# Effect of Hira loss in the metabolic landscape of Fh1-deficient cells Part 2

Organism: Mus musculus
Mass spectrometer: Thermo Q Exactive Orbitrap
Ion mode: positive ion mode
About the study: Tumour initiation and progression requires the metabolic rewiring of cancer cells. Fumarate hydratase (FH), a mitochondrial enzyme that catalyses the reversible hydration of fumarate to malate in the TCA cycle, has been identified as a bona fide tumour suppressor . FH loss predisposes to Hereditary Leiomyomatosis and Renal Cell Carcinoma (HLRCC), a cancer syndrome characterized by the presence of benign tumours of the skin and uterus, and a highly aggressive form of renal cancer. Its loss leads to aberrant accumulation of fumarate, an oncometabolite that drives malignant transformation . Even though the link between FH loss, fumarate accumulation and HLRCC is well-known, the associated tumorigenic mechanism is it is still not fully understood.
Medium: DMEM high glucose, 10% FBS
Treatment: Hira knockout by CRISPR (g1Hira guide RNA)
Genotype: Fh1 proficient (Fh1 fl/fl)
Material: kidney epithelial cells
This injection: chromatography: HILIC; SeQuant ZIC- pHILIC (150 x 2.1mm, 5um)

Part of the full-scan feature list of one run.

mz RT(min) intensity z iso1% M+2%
401.195 1.74 2.2e5 - - -
161.092 1.74 1.7e5 - - -
193.095 1.74 1.6e5 - - -
274.274 1.74 1.6e5 - - -
177.054 1.74 1.2e5 - - -
212.124 1.74 1.2e5 - - -
150.112 1.74 1.1e5 - - -
180.081 1.74 1.1e5 - - -
152.128 1.74 9.9e4 - - -
509.185 1.76 6.6e5 1 18 -
186.124 1.76 2.5e5 - - -
165.076 1.76 1.5e5 - - -
537.166 1.76 1.3e5 - - -
123.040 1.76 1.3e5 - - -
272.107 1.76 1.1e5 - - -
382.200 1.78 3.2e5 - - -
146.081 1.78 2.7e5 - - -
182.102 1.78 1.6e5 - - -
139.050 1.78 1.5e5 - - -
212.071 1.78 1.4e5 - - -
167.093 1.78 1.3e5 - - -
109.076 1.78 1.2e5 - - -
254.159 1.78 1.1e5 - - -
212.087 1.80 7.1e5 - - -
216.066 1.80 2.5e5 - - -
101.071 1.80 1.4e5 - - -
254.994 1.80 1.2e5 - - -
186.076 1.80 1.0e5 - - -
202.180 1.80 9.9e4 - - -
203.103 1.82 4.3e5 - - -
174.992 1.82 2.2e5 - - -
446.168 1.82 1.6e5 - - -
110.060 1.82 1.4e5 - - -
162.076 1.82 1.3e5 - - -
315.158 1.84 9.0e5 - - -
141.113 1.84 8.8e5 - - -
423.183 1.84 8.6e5 1 15 -
144.982 1.84 4.9e5 - - -
213.094 1.84 4.6e5 - - -
129.139 1.84 3.8e5 - - -
196.080 1.84 3.3e5 - - -
203.223 1.84 2.5e5 - - -
132.066 1.84 2.5e5 - - -
171.076 1.84 2.4e5 - - -
146.980 1.84 2.2e5 - - -
275.103 1.84 1.4e5 - - -
168.069 1.84 1.3e5 - - -
164.067 1.84 1.3e5 - - -
137.079 1.84 1.2e5 - - -
227.139 1.84 1.0e5 - - -
163.053 1.84 9.9e4 - - -
357.253 1.84 9.9e4 - - -
405.172 1.84 9.8e4 - - -
157.170 1.86 3.2e5 - - -
128.953 1.86 1.7e5 - - -
427.154 1.86 1.3e5 - - -
129.066 1.86 1.2e5 - - -
115.123 1.86 1.0e5 - - -
445.165 1.89 8.9e5 - - -
250.051 1.89 6.2e5 - - -
656.252 1.91 2.8e5 - - -
261.144 1.91 2.2e5 - - -
326.378 1.93 3.3e5 1 29 -
346.031 1.93 2.1e5 - - -
215.023 1.93 1.1e5 - - -
141.066 1.95 2.1e5 - - -
327.000 1.95 1.7e5 - - -
173.128 1.95 1.4e5 - - -
114.055 1.97 2.5e5 - - -
212.124 1.97 1.4e5 - - -
253.154 1.99 4.8e5 - - -
190.090 1.99 2.5e5 - - -
98.984 2.01 6.6e5 - - -
212.181 2.01 1.5e5 - - -
239.128 2.01 1.1e5 - - -
219.097 2.05 1.3e5 - - -
208.133 2.14 1.5e5 - - -
287.149 2.24 1.1e5 - - -
98.983 2.26 4.7e5 - - -
104.107 2.32 1.0e5 - - -
242.158 2.35 1.1e5 - - -
347.170 2.37 3.2e5 1 22 -
259.154 2.37 1.1e5 - - -
98.984 2.39 5.0e5 - - -
276.196 2.39 4.6e5 1 20 -
353.207 2.41 9.6e4 - - -
332.185 2.43 2.8e5 - - -
361.222 2.43 1.4e5 - - -
329.159 2.47 1.3e5 - - -
264.159 2.47 1.0e5 - - -
305.159 2.49 1.9e5 - - -
288.150 2.52 2.7e5 - - -
229.141 2.52 1.9e5 - - -
433.284 2.52 1.8e5 - - -
468.389 2.52 1.1e5 - - -
610.184 2.52 9.7e4 - - -
257.149 2.54 4.7e5 - - -
365.207 2.54 3.3e5 - - -
251.176 2.54 1.1e5 - - -
273.167 2.54 1.0e5 - - -
125.084 2.56 3.0e5 - - -
482.405 2.56 1.6e5 - - -
526.431 2.56 1.5e5 - - -
565.362 2.56 1.3e5 - - -
283.175 2.56 1.2e5 - - -
350.326 2.56 1.1e5 - - -
400.244 2.58 1.2e6 1 26 -
432.280 2.58 8.7e5 - - -
383.217 2.58 6.3e5 1 28 -
520.333 2.58 5.9e5 1 33 -
300.202 2.58 2.7e5 - - -
354.285 2.58 2.4e5 - - -
608.385 2.58 2.3e5 - - -
394.353 2.58 1.6e5 - - -
652.411 2.58 1.2e5 - - -
370.186 2.58 1.1e5 - - -
689.558 2.58 1.1e5 - - -
388.227 2.58 1.0e5 - - -
476.306 2.60 8.0e5 1 23 -
344.228 2.60 5.7e5 1 16 -
431.198 2.60 3.3e5 - - -
151.032 2.60 2.8e5 - - -
172.133 2.60 1.6e5 - - -
762.530 2.60 1.4e5 - - -
198.185 2.60 1.4e5 - - -
208.170 2.60 1.3e5 - - -
147.055 2.60 1.2e5 - - -
424.363 2.60 1.2e5 - - -
725.529 2.60 1.1e5 - - -
544.339 2.60 9.8e4 - - -
256.175 2.60 9.7e4 - - -
144.982 2.62 1.2e6 - - -
313.176 2.62 1.1e6 - - -
302.305 2.62 1.0e6 1 21 -
151.096 2.62 1.0e6 - - -
524.371 2.62 9.3e5 1 31 -
136.022 2.62 5.7e5 - - -
146.980 2.62 5.3e5 - - -
438.298 2.62 4.7e5 - - -
98.984 2.62 4.4e5 - - -
482.324 2.62 4.2e5 - - -
168.123 2.62 2.6e5 - - -
504.309 2.62 1.4e5 - - -
270.181 2.62 1.4e5 - - -
370.233 2.62 1.2e5 - - -
512.416 2.62 1.0e5 - - -
494.324 2.64 1.2e6 1 27 -
388.254 2.64 8.4e5 1 19 -
256.165 2.64 6.7e5 - - -
482.360 2.64 6.2e5 1 24 -
214.253 2.64 5.8e5 - - -
288.253 2.64 5.1e5 - - -
480.308 2.64 4.4e5 - - -
318.300 2.64 4.3e5 - - -
343.295 2.64 4.1e5 - - -
502.293 2.64 3.9e5 - - -
100.076 2.64 3.9e5 - - -
440.314 2.64 3.3e5 - - -
316.284 2.64 3.1e5 - - -
452.277 2.64 2.6e5 - - -
240.170 2.64 2.6e5 - - -
466.329 2.64 2.6e5 - - -
74.060 2.64 2.3e5 - - -
477.271 2.64 2.2e5 - - -
254.150 2.64 2.0e5 - - -
244.191 2.64 1.9e5 - - -
108.081 2.64 1.5e5 - - -
264.124 2.64 1.5e5 - - -
242.284 2.64 1.4e5 - - -
508.376 2.64 1.3e5 - - -
336.180 2.64 1.2e5 - - -
252.188 2.64 1.2e5 - - -
284.295 2.66 1.2e6 1 21 -
122.096 2.66 1.1e6 - - -
190.090 2.66 9.9e5 1 20 -
306.181 2.66 9.5e5 - - -
260.185 2.66 6.5e5 - - -
127.087 2.66 5.4e5 - - -
260.128 2.66 5.2e5 - - -
247.166 2.66 5.1e5 - - -
193.134 2.66 4.9e5 - - -
262.143 2.66 4.9e5 - - -
237.123 2.66 4.8e5 - - -
404.187 2.66 4.5e5 - - -
280.165 2.66 4.5e5 - - -
564.359 2.66 4.5e5 - - -
187.108 2.66 4.2e5 - - -
468.308 2.66 4.1e5 - - -
225.123 2.66 3.7e5 - - -
286.310 2.66 3.4e5 - - -
399.212 2.66 3.2e5 - - -
183.102 2.66 3.0e5 - - -
334.295 2.66 2.9e5 - - -
165.113 2.66 2.7e5 - - -
601.335 2.66 2.6e5 - - -
438.379 2.66 2.3e5 - - -
295.165 2.66 2.2e5 - - -
268.154 2.66 1.9e5 - - -
155.118 2.66 1.8e5 - - -
227.139 2.66 1.8e5 - - -
